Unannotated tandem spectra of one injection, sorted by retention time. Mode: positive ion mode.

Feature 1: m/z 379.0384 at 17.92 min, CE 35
strong (>30%): 310.9561
medium (5-30%): 309.9772

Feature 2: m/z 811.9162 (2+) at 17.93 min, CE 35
strong (>30%): 680.2587 736.7708 737.5394
medium (5-30%): 666.2260 681.0442 722.8443 788.5433 794.1232 802.1666 1165.5852

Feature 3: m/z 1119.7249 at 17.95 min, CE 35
strong (>30%): 819.3344 1097.2815
medium (5-30%): 704.9712

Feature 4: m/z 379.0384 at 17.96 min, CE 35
strong (>30%): 309.9237 310.9605

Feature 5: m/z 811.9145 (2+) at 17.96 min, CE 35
strong (>30%): 680.1629 736.7405 737.4641
medium (5-30%): 666.2478 680.9961 722.8096 788.6024 793.6789 1164.6790 1165.5386

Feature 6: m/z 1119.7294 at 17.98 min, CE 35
strong (>30%): 568.8098 1062.3619
medium (5-30%): 655.2222

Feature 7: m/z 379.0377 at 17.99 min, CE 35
strong (>30%): 310.0007 310.9908

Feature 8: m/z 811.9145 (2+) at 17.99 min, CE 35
strong (>30%): 680.2049 736.7729 737.5362
medium (5-30%): 666.2944 680.9845 722.8412 788.5735 793.6508 1165.5267 1222.5662

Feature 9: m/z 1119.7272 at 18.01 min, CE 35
strong (>30%): 886.5671 925.1783 1043.4519 1082.5927 1102.7125 1103.6182
medium (5-30%): 436.1492 680.3674 684.8527

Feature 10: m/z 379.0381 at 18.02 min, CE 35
strong (>30%): 309.9612 310.9471

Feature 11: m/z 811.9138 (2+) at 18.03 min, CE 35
strong (>30%): 680.3943 736.8566 737.5953
medium (5-30%): 666.2682 723.0425 788.5597 802.2361 1164.4982 1165.4893 1166.5311

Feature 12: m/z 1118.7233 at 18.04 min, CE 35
strong (>30%): 1027.0055

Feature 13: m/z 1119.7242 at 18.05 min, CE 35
strong (>30%): 487.3340 502.2170 671.4679 760.1475 779.3793 983.2773

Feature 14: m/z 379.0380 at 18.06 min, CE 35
strong (>30%): 310.0133 311.0867

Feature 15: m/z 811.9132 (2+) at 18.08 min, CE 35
strong (>30%): 680.5104 736.8135 737.5255
medium (5-30%): 666.2857 723.1262 788.5500 1066.5417 1164.6504 1165.5679 1166.5542

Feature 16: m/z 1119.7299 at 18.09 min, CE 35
strong (>30%): 860.0757 954.4371
medium (5-30%): 1013.6924

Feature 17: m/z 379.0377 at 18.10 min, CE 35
strong (>30%): 310.0005 310.9583

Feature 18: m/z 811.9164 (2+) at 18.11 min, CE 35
strong (>30%): 680.5526 736.9736
medium (5-30%): 666.1666 679.9382 722.8039 737.9075 788.4003 789.0420 1165.5635 1222.6218

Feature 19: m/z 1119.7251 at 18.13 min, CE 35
strong (>30%): 501.2649 668.8637 901.4198

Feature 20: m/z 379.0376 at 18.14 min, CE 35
strong (>30%): 310.0060 311.0626

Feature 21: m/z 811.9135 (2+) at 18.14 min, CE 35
strong (>30%): 680.2214 736.7621 737.4736
medium (5-30%): 666.3371 681.0252 723.0303 788.6689 793.7313 1165.5841 1166.6310

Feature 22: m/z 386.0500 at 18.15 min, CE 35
strong (>30%): 256.9965
medium (5-30%): 209.0814 239.9918 311.0561

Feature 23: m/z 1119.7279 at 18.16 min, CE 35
strong (>30%): 523.5498 602.5548 705.6882 910.3888 1075.6486
medium (5-30%): 553.8215 555.1699

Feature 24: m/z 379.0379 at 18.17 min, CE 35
strong (>30%): 310.0153 310.9915

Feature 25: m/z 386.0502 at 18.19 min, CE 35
strong (>30%): 256.9596
medium (5-30%): 208.9892 239.9649 311.0611

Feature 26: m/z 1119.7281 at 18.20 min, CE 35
strong (>30%): 713.2684 787.5951 794.5488 795.3491 902.8607 1022.8824

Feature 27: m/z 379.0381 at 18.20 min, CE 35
strong (>30%): 310.9854
medium (5-30%): 309.9825

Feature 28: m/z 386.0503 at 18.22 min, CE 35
strong (>30%): 257.0577
medium (5-30%): 209.0656 239.9683 311.0746

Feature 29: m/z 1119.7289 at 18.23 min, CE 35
strong (>30%): 780.8600 982.8127 1082.7783

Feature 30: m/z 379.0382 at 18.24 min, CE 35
strong (>30%): 310.0288 310.9952

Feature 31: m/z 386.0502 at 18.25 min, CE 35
strong (>30%): 256.9877
medium (5-30%): 209.0844 240.0310 311.0663

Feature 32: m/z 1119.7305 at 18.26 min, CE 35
strong (>30%): 633.0870 681.3993 722.3901 769.7124 1007.6349 1101.6040
medium (5-30%): 1075.3539

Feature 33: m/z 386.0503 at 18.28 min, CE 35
strong (>30%): 256.9980
medium (5-30%): 209.0292 239.9469 311.0671

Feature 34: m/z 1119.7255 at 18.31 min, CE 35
strong (>30%): 357.9606 981.0476 1045.2509 1082.9026
medium (5-30%): 788.1442 900.3940 985.0374 1092.8442 1101.7456

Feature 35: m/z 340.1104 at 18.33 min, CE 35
strong (>30%): 147.1354 148.1046
medium (5-30%): 209.8911
weak (<5%): 119.1375 322.2542

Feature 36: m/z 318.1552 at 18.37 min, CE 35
strong (>30%): 158.1163 175.1620 300.1619 301.1453
medium (5-30%): 144.1633 157.1299 201.1433 240.2181 258.0931
weak (<5%): 259.2104

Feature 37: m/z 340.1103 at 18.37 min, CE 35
strong (>30%): 147.1634 148.1581 322.2211
medium (5-30%): 210.0465 211.1398 230.2477 294.2881
weak (<5%): 153.0650 275.0699 324.1116

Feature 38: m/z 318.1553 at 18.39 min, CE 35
strong (>30%): 144.0741 175.1336 300.1625 301.2439
medium (5-30%): 157.1768 201.1771 258.1372
weak (<5%): 112.1249 240.2185 259.2068

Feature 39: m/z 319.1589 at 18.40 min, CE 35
strong (>30%): 144.1060 158.1458 175.1624 300.1720 301.1453
medium (5-30%): 157.1678 176.2022 258.0816 259.1645 302.2471

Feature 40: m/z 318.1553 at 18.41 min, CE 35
strong (>30%): 158.1657 175.1229 300.1459 301.1788
medium (5-30%): 144.0837 201.2586 258.1127
weak (<5%): 239.1812 240.2144 259.0685

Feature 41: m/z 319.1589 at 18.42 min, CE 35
strong (>30%): 158.1107 175.1623 300.1843 301.1594 302.1458
medium (5-30%): 144.1336 157.1913 159.0624 176.1539 259.1821

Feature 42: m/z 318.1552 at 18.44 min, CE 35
strong (>30%): 175.1755 258.1929 300.1587 301.2240
medium (5-30%): 157.1487 240.1005
weak (<5%): 112.1181 201.1721

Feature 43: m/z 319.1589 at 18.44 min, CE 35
strong (>30%): 144.1184 158.1553 175.1477 300.1791 301.1370 302.2445
medium (5-30%): 157.1669 159.1735 176.1418 258.0707

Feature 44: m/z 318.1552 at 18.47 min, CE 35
strong (>30%): 158.1991 175.1303 300.1404 301.2289
medium (5-30%): 144.1029 157.1526 258.1422
weak (<5%): 201.1308 259.2196

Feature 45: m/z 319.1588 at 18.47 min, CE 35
strong (>30%): 158.1222 175.1304 300.1492 301.1227 302.1553
medium (5-30%): 144.0961 157.1310 176.1605 258.0845 259.1270

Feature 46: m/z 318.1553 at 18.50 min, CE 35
strong (>30%): 144.0538 158.1489 175.1354 300.1768 301.1410
medium (5-30%): 157.1842 201.1169 258.2060

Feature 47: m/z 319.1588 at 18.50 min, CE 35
strong (>30%): 158.1692 175.1119 176.1208 300.1479 301.1408 302.1676
medium (5-30%): 144.1680 157.1636 159.1231 259.1447

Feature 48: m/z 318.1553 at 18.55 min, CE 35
strong (>30%): 144.0758 175.2254 300.1848 301.2184
medium (5-30%): 157.1810 201.1902 258.1179
weak (<5%): 240.1732

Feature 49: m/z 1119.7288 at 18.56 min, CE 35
strong (>30%): 486.2772 882.6324 907.0038 927.5256 1101.7970
medium (5-30%): 776.0163 906.1998

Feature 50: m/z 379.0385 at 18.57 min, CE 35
strong (>30%): 310.0710 310.9606

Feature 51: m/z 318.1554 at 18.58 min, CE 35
strong (>30%): 175.1322 258.0678 300.1558 301.1496
medium (5-30%): 144.1493 157.0992 201.2213
weak (<5%): 239.1851 240.1450 259.2547

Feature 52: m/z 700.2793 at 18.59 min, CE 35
strong (>30%): 235.0466 341.1183
medium (5-30%): 323.2116 358.4064 520.4824 540.6032 557.4557 627.2344 653.1750 682.1025

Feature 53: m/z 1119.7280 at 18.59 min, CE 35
strong (>30%): 518.8738 762.0905 818.9269 969.9543 1092.8735

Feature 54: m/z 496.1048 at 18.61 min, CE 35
strong (>30%): 310.2656 375.0930 399.0929 478.8607
medium (5-30%): 166.1551 221.9763 318.1312 415.0982 418.0251 450.3108

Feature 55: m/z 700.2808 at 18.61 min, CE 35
strong (>30%): 234.8465 341.1666 548.6223
medium (5-30%): 205.0487 323.2457 358.8195 479.9543 519.7866 520.6505 540.4634

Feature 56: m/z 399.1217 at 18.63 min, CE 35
strong (>30%): 237.0273
medium (5-30%): 160.1020

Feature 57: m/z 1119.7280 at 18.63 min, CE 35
strong (>30%): 591.5111 683.7305 910.8073 921.4673

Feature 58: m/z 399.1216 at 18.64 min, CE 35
strong (>30%): 237.0417
medium (5-30%): 160.1167

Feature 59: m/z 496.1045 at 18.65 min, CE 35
strong (>30%): 398.7740 478.5657 479.3324
medium (5-30%): 160.1962 243.8880 310.2112 313.1437 334.2019 375.0232 481.2664

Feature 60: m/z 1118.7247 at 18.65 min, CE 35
strong (>30%): 986.0679

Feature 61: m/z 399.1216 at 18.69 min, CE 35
strong (>30%): 237.1146
medium (5-30%): 160.1155

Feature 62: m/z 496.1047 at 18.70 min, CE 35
strong (>30%): 399.1476 478.2876 479.1216
medium (5-30%): 309.9211 362.0420 375.1587 398.4337 411.0662 460.2423 461.5237

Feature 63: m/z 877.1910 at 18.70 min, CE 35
strong (>30%): 351.3202 517.3029 553.9628 635.2587 651.9443 704.5719 715.6007 783.0485 807.7559 858.2296

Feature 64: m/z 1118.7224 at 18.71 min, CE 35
strong (>30%): 679.2188

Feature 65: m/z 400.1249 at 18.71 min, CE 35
strong (>30%): 237.0585 238.1552
medium (5-30%): 160.0871 161.0600 271.0766 279.3512 280.1859

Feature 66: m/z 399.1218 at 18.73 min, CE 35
strong (>30%): 237.0211
medium (5-30%): 160.1531

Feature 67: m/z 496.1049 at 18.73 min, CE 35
strong (>30%): 399.0561 477.8578 478.9235
medium (5-30%): 374.8722 381.3417 464.5302 480.4316
weak (<5%): 418.1093

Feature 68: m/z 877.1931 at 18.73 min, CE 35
strong (>30%): 490.9869 492.2875 714.4898 744.8150 788.4313 851.7593
medium (5-30%): 560.3502 651.7449 653.1288 801.7470

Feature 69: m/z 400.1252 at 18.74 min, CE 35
strong (>30%): 237.0870 238.0851
medium (5-30%): 160.1713 161.1156 271.1469 280.1308

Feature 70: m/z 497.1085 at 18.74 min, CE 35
strong (>30%): 479.1272
medium (5-30%): 335.0613 350.2552 371.2645 383.2625 399.6908 433.1665 461.0950 465.0139 480.3675

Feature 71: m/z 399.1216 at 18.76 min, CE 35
strong (>30%): 237.0286
medium (5-30%): 160.1541

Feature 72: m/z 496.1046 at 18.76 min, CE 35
strong (>30%): 375.2171 478.2203 478.9989
medium (5-30%): 179.0094 334.2080 399.1485 415.2812 441.9998 463.9431 476.9969

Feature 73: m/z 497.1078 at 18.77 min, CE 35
strong (>30%): 478.6949 479.3300 480.0210
medium (5-30%): 160.1273 310.1443 375.0128 378.2302 399.7851 417.3869 480.7880

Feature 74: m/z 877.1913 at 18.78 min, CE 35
strong (>30%): 608.3215 615.9356 651.3112 778.6391 796.5015 810.9056
medium (5-30%): 399.4302 499.8718 679.0712 737.3307

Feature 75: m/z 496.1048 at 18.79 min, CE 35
strong (>30%): 375.0180 478.3976 479.2279
medium (5-30%): 177.0740 267.1695 321.2770 388.2491 396.4706 399.0625 447.1007

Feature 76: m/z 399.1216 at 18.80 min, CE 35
strong (>30%): 237.0399
medium (5-30%): 160.1300

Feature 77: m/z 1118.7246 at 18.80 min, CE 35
strong (>30%): 999.4910

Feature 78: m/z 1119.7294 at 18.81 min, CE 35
strong (>30%): 683.3462

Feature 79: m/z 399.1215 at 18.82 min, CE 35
strong (>30%): 237.0124
medium (5-30%): 160.1149
weak (<5%): 279.0134

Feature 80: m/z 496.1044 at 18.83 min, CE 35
strong (>30%): 375.2988 478.9544
medium (5-30%): 256.9404 276.1022 333.7223 399.2498 413.9955 460.1679 477.5137 478.2549

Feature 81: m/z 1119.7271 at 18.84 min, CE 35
strong (>30%): 836.9789 995.8883 1007.3788 1091.9259
medium (5-30%): 342.8757 1031.6426 1061.2882

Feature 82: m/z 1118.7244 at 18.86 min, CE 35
strong (>30%): 477.4310 498.2764 1087.1305
medium (5-30%): 1008.3470 1090.7290

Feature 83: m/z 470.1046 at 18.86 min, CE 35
strong (>30%): 324.0021
medium (5-30%): 162.0716

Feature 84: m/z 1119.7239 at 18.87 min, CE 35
strong (>30%): 566.5048 837.2628 910.4744 1008.7456
medium (5-30%): 750.8151 1075.6069

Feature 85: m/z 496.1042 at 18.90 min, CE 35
strong (>30%): 479.1318
medium (5-30%): 268.9846 271.1328 333.2948 365.3038 374.8001 430.8866 459.7762 467.8699 478.2774

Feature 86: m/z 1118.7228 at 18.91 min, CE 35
strong (>30%): 358.3473
medium (5-30%): 373.4612

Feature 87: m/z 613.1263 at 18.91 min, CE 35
strong (>30%): 410.0665

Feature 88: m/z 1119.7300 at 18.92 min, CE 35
strong (>30%): 763.6704 939.5215 963.8993

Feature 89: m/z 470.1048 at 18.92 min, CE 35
strong (>30%): 324.1111
medium (5-30%): 162.0419

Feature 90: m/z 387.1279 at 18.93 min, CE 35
strong (>30%): 369.0572

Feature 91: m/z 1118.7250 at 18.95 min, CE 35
strong (>30%): 609.4071 665.5420 822.2146 1097.9438
medium (5-30%): 521.1901

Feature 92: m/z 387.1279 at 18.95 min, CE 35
strong (>30%): 369.0112

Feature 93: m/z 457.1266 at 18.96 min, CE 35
strong (>30%): 295.0928 439.0425
medium (5-30%): 277.1771 336.9913 361.0782 402.9886 410.9770 421.1508
weak (<5%): 319.1545 373.0237

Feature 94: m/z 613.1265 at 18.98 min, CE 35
strong (>30%): 410.0468

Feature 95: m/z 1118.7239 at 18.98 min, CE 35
strong (>30%): 426.3101 683.0769 1078.0610
medium (5-30%): 668.0560

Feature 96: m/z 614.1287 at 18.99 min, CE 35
strong (>30%): 410.0330 411.0368

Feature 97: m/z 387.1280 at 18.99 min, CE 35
strong (>30%): 369.0529

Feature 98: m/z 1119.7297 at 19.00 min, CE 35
strong (>30%): 1092.5815
medium (5-30%): 638.5972 674.9030 714.8698

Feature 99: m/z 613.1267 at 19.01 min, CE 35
strong (>30%): 409.9562

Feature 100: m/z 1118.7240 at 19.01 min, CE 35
strong (>30%): 1000.0999

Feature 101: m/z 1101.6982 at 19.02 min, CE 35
strong (>30%): 665.3170
medium (5-30%): 485.3289 486.2707 607.3601 647.2401 891.2953 892.3129 1043.4644 1083.6398
weak (<5%): 970.5208

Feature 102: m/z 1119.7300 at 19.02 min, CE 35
strong (>30%): 970.7838 1033.6992 1102.0996

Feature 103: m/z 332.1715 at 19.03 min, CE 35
strong (>30%): 144.0691 172.1277 189.1727 258.1362 315.2185
medium (5-30%): 240.2642 259.1988 301.2229 314.2413

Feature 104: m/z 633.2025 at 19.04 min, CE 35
strong (>30%): 308.9574 471.0599
medium (5-30%): 291.1288 453.0212

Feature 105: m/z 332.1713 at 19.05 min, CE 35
strong (>30%): 144.1050 172.1189 258.1379 315.1650
medium (5-30%): 158.1259 259.1970 301.2104 314.1885
weak (<5%): 240.0736

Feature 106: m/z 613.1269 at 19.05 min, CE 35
strong (>30%): 410.0410
medium (5-30%): 398.3170 399.3441 400.3195 450.3224 451.2911
weak (<5%): 448.1409 449.3997

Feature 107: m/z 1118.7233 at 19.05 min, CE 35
strong (>30%): 535.9746 540.2521 618.1996

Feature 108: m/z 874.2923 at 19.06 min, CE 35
strong (>30%): 399.3561 503.4376 743.8580 799.1517 800.4342 862.9277
medium (5-30%): 744.9244 801.8674 856.3590 860.8547

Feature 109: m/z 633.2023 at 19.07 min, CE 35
strong (>30%): 309.0587 470.9866
medium (5-30%): 291.1592 308.2812 453.2289

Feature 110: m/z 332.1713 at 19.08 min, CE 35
strong (>30%): 144.1738 172.1527 189.1149 258.1573 315.2074
medium (5-30%): 158.1595 259.2419 301.0947 314.2554

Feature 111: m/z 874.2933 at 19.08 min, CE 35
strong (>30%): 577.4148 632.8428 731.2785 768.7434 800.4055 829.9481 857.3237
medium (5-30%): 471.1685 674.4406 730.4581

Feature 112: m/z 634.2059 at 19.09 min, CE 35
strong (>30%): 310.0186 471.0938 472.1281
medium (5-30%): 291.1559 292.2247 308.9518 505.0471

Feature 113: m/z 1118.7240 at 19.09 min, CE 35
strong (>30%): 864.0381 1086.5122

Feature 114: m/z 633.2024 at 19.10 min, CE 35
strong (>30%): 309.0680 470.9620
medium (5-30%): 291.1040 453.0311

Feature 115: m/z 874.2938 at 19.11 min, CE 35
strong (>30%): 546.6144 632.9101 674.1127 698.3701 725.7866 743.9232 828.7996 830.1553
medium (5-30%): 563.3754 729.7023

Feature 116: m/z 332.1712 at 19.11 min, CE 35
strong (>30%): 144.0896 172.1741 189.1084 258.1398 315.2350
medium (5-30%): 259.0823 301.1887 314.1711

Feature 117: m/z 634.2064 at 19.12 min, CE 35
strong (>30%): 471.2496 472.1149
medium (5-30%): 291.0680 292.0913 308.7087 310.1562 453.9025 587.9476 600.4968 616.2951

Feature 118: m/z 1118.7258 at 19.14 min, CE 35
strong (>30%): 1002.0131 1032.6775
medium (5-30%): 532.6895 989.0015 1091.7084

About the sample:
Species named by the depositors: Brassica oleracea var. capitata
MS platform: LTQ-FT (Thermo Fisher Scientific)
Sample: organism: Brassica oleracea var. capitata; tissue: leaf; cultivar: Kanpachi
Study: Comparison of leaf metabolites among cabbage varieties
